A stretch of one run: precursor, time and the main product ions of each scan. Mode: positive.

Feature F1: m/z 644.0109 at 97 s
abundant (over 33%) | 602.024; 644.011
less abundant (8 to 33%) | 186.959; 538.013; 582.032; 603.020; 637.979
low abundance (up to 8%) | 519.011; 540.000; 562.015

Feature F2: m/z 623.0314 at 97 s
abundant (over 33%) | 477.989; 540.005; 623.032
less abundant (8 to 33%) | 393.970; 413.975; 415.972; 455.987; 475.993; 541.008; 558.016

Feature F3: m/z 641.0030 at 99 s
abundant (over 33%) | 602.024
less abundant (8 to 33%) | 540.006; 603.020; 604.014; 640.994
low abundance (up to 8%) | 313.197; 519.009; 560.025; 617.964; 622.046

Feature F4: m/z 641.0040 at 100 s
abundant (over 33%) | 602.022
less abundant (8 to 33%) | 477.993; 540.011; 582.009; 603.025
low abundance (up to 8%) | 118.977; 309.006; 373.985; 455.992; 517.985

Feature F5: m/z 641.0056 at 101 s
abundant (over 33%) | 602.023
less abundant (8 to 33%) | 603.029
low abundance (up to 8%) | 250.985; 477.133; 519.005; 540.016; 582.013; 584.044; 631.498; 637.981

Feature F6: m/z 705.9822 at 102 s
abundant (over 33%) | 644.011; 705.979
less abundant (8 to 33%) | 602.023; 645.020
low abundance (up to 8%) | 518.003; 562.000; 603.017; 622.026; 685.985; 686.978

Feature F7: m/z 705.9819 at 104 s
abundant (over 33%) | 602.015; 644.008
less abundant (8 to 33%) | 645.017; 646.021; 685.982; 705.982
low abundance (up to 8%) | 273.103; 603.040; 622.020; 703.993

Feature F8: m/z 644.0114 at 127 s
abundant (over 33%) | 602.023; 644.005
less abundant (8 to 33%) | 540.020; 603.024; 639.969
low abundance (up to 8%) | 258.138; 300.986; 455.988; 557.949; 582.003

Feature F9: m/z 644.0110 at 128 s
abundant (over 33%) | 602.023; 644.011
less abundant (8 to 33%) | 518.012; 540.007; 582.024; 639.976
low abundance (up to 8%) | 453.978; 599.978; 603.033; 641.013

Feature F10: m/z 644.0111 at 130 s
abundant (over 33%) | 602.023; 644.014
less abundant (8 to 33%) | 455.982; 538.010; 603.024; 619.959
low abundance (up to 8%) | 300.972; 391.977; 517.992; 601.944

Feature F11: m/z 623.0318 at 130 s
abundant (over 33%) | 477.989; 540.006; 623.032
less abundant (8 to 33%) | 393.970; 413.976; 415.972; 455.987; 475.992; 541.008; 558.017

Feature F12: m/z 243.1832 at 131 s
abundant (over 33%) | 102.098; 123.120
less abundant (8 to 33%) | 121.104; 145.051
low abundance (up to 8%) | 95.081; 101.033; 103.095; 108.097; 124.125; 129.107

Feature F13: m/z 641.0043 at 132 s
abundant (over 33%) | 602.022
less abundant (8 to 33%) | 540.008; 603.022; 641.011
low abundance (up to 8%) | 364.849; 455.982; 477.997; 518.009; 581.999; 637.988

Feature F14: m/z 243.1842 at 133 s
abundant (over 33%) | 102.097; 123.120
less abundant (8 to 33%) | 124.125; 145.052
low abundance (up to 8%) | 103.099; 114.100; 128.099; 177.030; 179.114; 199.029

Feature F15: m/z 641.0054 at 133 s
abundant (over 33%) | 602.023
less abundant (8 to 33%) | 603.021; 641.004
low abundance (up to 8%) | 268.925; 343.201; 455.983; 540.014; 582.016; 622.017; 638.035

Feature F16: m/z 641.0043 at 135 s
abundant (over 33%) | 602.024
less abundant (8 to 33%) | 540.013; 582.027; 603.023; 617.977; 622.037; 641.010
low abundance (up to 8%) | 176.038; 196.039; 601.961

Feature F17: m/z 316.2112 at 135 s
abundant (over 33%) | 102.096
less abundant (8 to 33%) | 115.043; 123.121; 316.214
low abundance (up to 8%) | 103.097; 103.108; 124.123; 128.114; 184.170; 259.129

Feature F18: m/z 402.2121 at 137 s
abundant (over 33%) | 202.109
less abundant (8 to 33%) | 145.052; 203.115
low abundance (up to 8%) | 102.097; 123.120; 133.975; 162.078; 228.123; 359.252; 402.213

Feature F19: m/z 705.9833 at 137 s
abundant (over 33%) | 644.012; 705.982
less abundant (8 to 33%) | 582.032; 602.024; 603.030; 637.995
low abundance (up to 8%) | 125.025; 540.006; 645.020; 686.002

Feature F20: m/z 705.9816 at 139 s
abundant (over 33%) | 644.015; 705.976
less abundant (8 to 33%) | 455.981; 582.011; 602.023; 645.012
low abundance (up to 8%) | 164.976; 540.004; 622.079; 658.988

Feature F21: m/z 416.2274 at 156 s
abundant (over 33%) | 202.109; 216.126
less abundant (8 to 33%) | 123.117; 145.055; 159.071; 201.123; 217.131; 242.134; 416.228
low abundance (up to 8%) | 332.216

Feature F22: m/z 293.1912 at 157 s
abundant (over 33%) | 202.109
less abundant (8 to 33%) | 102.097; 123.121; 145.052
low abundance (up to 8%) | 103.100; 146.053; 162.080; 193.141; 203.112; 228.125

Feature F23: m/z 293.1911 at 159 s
abundant (over 33%) | 202.109
less abundant (8 to 33%) | 102.096; 123.120; 145.051
low abundance (up to 8%) | 103.097; 124.124; 162.078; 193.142; 203.114; 228.125

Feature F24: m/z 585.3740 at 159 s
abundant (over 33%) | 202.109; 585.376
less abundant (8 to 33%) | 102.098; 123.120; 184.172; 284.185; 385.271; 386.277; 402.214; 558.005

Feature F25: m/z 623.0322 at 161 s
abundant (over 33%) | 477.989; 540.006; 558.017; 623.032
less abundant (8 to 33%) | 331.954; 393.971; 413.976; 415.971; 455.987; 475.994

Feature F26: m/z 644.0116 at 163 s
abundant (over 33%) | 602.019; 644.013
less abundant (8 to 33%) | 102.100; 133.054; 224.066; 228.998; 517.992; 562.003; 603.029; 604.024

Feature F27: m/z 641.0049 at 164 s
abundant (over 33%) | 602.022
less abundant (8 to 33%) | 603.025; 641.003
low abundance (up to 8%) | 328.997; 376.064; 382.183; 401.004; 518.008; 562.009; 601.932

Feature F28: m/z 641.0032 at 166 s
abundant (over 33%) | 602.026
less abundant (8 to 33%) | 603.008; 641.005
low abundance (up to 8%) | 300.980; 482.191; 517.991; 540.006; 582.026; 604.021; 637.929

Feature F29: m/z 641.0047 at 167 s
abundant (over 33%) | 602.019
less abundant (8 to 33%) | 540.011; 582.009; 603.015; 640.999
low abundance (up to 8%) | 294.123; 306.143; 334.900; 439.143; 478.000

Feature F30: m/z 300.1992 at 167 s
abundant (over 33%) | 202.109; 216.125; 245.150
less abundant (8 to 33%) | 123.119; 144.103; 145.053; 159.070; 217.126; 227.139; 242.138

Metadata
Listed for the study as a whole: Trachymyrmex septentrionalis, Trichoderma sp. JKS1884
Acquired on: maXis
Treatment: Trichoderma sp. JKS1884
Time: day 2
Material: ants
Extract: dichloromethane:methanol 2:1
Title: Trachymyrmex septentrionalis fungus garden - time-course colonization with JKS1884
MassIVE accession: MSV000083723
